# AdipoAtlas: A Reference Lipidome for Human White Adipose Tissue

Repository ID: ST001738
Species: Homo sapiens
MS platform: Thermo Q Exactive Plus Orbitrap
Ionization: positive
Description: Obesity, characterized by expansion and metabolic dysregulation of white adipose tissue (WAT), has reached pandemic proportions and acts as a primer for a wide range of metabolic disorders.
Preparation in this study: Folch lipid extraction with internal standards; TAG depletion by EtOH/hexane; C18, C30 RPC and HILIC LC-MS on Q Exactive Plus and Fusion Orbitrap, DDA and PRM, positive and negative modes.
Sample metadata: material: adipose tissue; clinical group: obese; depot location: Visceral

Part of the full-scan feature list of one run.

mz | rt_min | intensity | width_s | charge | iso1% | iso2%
897.730 | 24.81 | 2.0e6 | 20 | - | - | -
141.000 | 24.83 | 5.3e6 | 12 | - | - | -
160.023 | 24.83 | 9.9e5 | 11 | - | - | -
177.055 | 24.85 | 2.5e6 | 9 | - | - | -
855.740 | 24.86 | 5.7e6 | 11 | 1 | 59 | 21
100.312 | 24.86 | 1.8e6 | 4 | - | - | -
551.503 | 24.86 | 1.1e6 | 14 | - | - | -
827.779 | 24.87 | 2.9e6 | 9 | 1 | 42 | 11
121.123 | 24.87 | 2.0e6 | 38 | - | - | -
871.714 | 24.87 | 1.1e6 | 11 | 1 | 62 | 20
100.311 | 24.87 | 7.0e5 | 3 | 3 | 18 | -
830.728 | 24.89 | 9.4e5 | 8 | - | - | -
125.986 | 24.90 | 7.2e5 | 27 | - | - | -
103.956 | 24.91 | 5.4e5 | 17 | - | - | -
118.065 | 24.92 | 1.7e6 | 32 | - | - | -
158.964 | 24.93 | 8.9e5 | 8 | - | - | -
829.725 | 24.94 | 1.4e6 | 9 | - | - | -
916.832 | 24.94 | 9.1e5 | 16 | 1 | 68 | 23
177.055 | 24.95 | 3.2e6 | 5 | - | - | -
214.085 | 24.95 | 1.8e6 | 12 | - | - | -
141.000 | 25.00 | 5.6e6 | 7 | - | - | -
149.023 | 25.01 | 2.7e6 | 27 | - | - | -
890.816 | 25.03 | 4.2e6 | 18 | 1 | 58 | -
921.787 | 25.03 | 4.7e5 | 15 | 1 | 67 | 19
141.000 | 25.05 | 5.3e6 | 4 | - | - | -
146.980 | 25.05 | 1.7e6 | 24 | - | - | -
911.746 | 25.05 | 6.5e5 | 10 | - | - | -
895.772 | 25.08 | 2.5e6 | 11 | 1 | 52 | 22
892.823 | 25.08 | 7.9e5 | 18 | 1 | 21 | -
338.342 | 25.08 | 7.2e5 | 159 | - | - | -
164.013 | 25.08 | 7.0e5 | 25 | - | - | -
158.964 | 25.09 | 9.9e5 | 10 | - | - | -
159.030 | 25.10 | 1.2e6 | 18 | - | - | -
160.023 | 25.10 | 9.4e5 | 19 | - | - | -
214.095 | 25.11 | 1.9e6 | 14 | - | - | -
214.085 | 25.11 | 1.8e6 | 6 | - | - | -
864.801 | 25.13 | 2.2e6 | 23 | 1 | 55 | 21
121.123 | 25.13 | 1.9e6 | 4 | - | - | -
869.756 | 25.13 | 1.3e6 | 13 | 1 | 73 | 22
233.112 | 25.15 | 5.3e5 | 107 | - | - | -
226.951 | 25.17 | 4.4e6 | 22 | - | - | -
177.055 | 25.19 | 3.1e6 | 13 | - | - | -
121.123 | 25.21 | 2.1e6 | 7 | - | - | -
210.058 | 25.21 | 9.8e5 | 258 | - | - | -
214.085 | 25.22 | 1.4e6 | 2 | - | - | -
591.496 | 25.22 | 4.7e5 | 19 | 1 | 48 | -
125.986 | 25.23 | 7.5e5 | 35 | - | - | -
145.017 | 25.24 | 7.6e5 | 28 | - | - | -
936.806 | 25.28 | 1.9e6 | 12 | - | - | -
215.089 | 25.28 | 1.8e6 | 23 | - | - | -
951.777 | 25.29 | 9.4e5 | 10 | 1 | 67 | 26
930.848 | 25.30 | 5.5e6 | 13 | 1 | 67 | 23
935.803 | 25.30 | 3.2e6 | 12 | - | - | -
937.810 | 25.30 | 7.2e5 | 10 | 1 | 23 | -
141.000 | 25.31 | 5.5e6 | 4 | - | - | -
217.089 | 25.32 | 1.5e6 | 115 | 1 | 4 | -
141.000 | 25.34 | 5.2e6 | 2 | - | - | -
216.094 | 25.34 | 1.2e6 | 410 | - | - | -
100.535 | 25.35 | 9.4e5 | 7 | - | - | -
159.030 | 25.37 | 1.2e6 | 6 | - | - | -
121.123 | 25.38 | 2.0e6 | 11 | - | - | -
103.112 | 25.38 | 5.3e5 | 80 | - | - | -
925.761 | 25.39 | 2.6e6 | 11 | 1 | 66 | 20
100.536 | 25.39 | 1.5e6 | 10 | - | - | -
100.647 | 25.39 | 9.0e5 | 4 | - | - | -
186.044 | 25.39 | 8.5e5 | 33 | - | - | -
100.535 | 25.41 | 6.1e5 | 6 | - | - | -
214.084 | 25.42 | 2.1e6 | 6 | - | - | -
102.092 | 25.43 | 5.9e6 | 3 | 1 | 6 | -
214.095 | 25.45 | 1.6e6 | 7 | - | - | -
102.128 | 25.48 | 5.6e5 | 32 | - | - | -
121.123 | 25.49 | 1.7e6 | 4 | - | - | -
214.085 | 25.50 | 2.0e6 | 11 | - | - | -
215.089 | 25.52 | 2.1e6 | 13 | - | - | -
146.980 | 25.54 | 1.8e6 | 20 | - | - | -
121.123 | 25.55 | 2.0e6 | 3 | - | - | -
899.746 | 25.55 | 1.7e6 | 11 | 1 | 59 | 23
854.808 | 25.58 | 5.7e5 | 10 | - | - | -
214.085 | 25.59 | 2.1e6 | 10 | - | - | -
125.986 | 25.59 | 7.5e5 | 4 | - | - | -
216.096 | 25.60 | 1.6e6 | 473 | - | - | -
159.030 | 25.60 | 1.2e6 | 4 | - | - | -
852.801 | 25.61 | 2.7e6 | 11 | 1 | 62 | -
160.023 | 25.63 | 8.6e5 | 9 | - | - | -
215.089 | 25.64 | 1.9e6 | 15 | - | - | -
121.123 | 25.64 | 1.7e6 | 5 | - | - | -
149.023 | 25.66 | 2.8e6 | 25 | - | - | -
857.756 | 25.66 | 1.1e6 | 12 | 1 | 65 | -
141.000 | 25.67 | 5.3e6 | 3 | - | - | -
214.084 | 25.67 | 2.0e6 | 10 | - | - | -
103.956 | 25.67 | 6.0e5 | 39 | - | - | -
121.123 | 25.68 | 1.6e6 | 5 | - | - | -
164.013 | 25.69 | 7.4e5 | 53 | - | - | -
226.951 | 25.70 | 4.2e6 | 28 | - | - | -
214.095 | 25.73 | 1.5e6 | 12 | 1 | 11 | -
118.065 | 25.73 | 1.7e6 | 26 | - | - | -
223.096 | 25.73 | 1.7e6 | 22 | - | - | -
170.066 | 25.73 | 7.2e5 | 125 | - | - | -
177.055 | 25.75 | 3.1e6 | 10 | - | - | -
214.085 | 25.80 | 1.9e6 | 10 | - | - | -
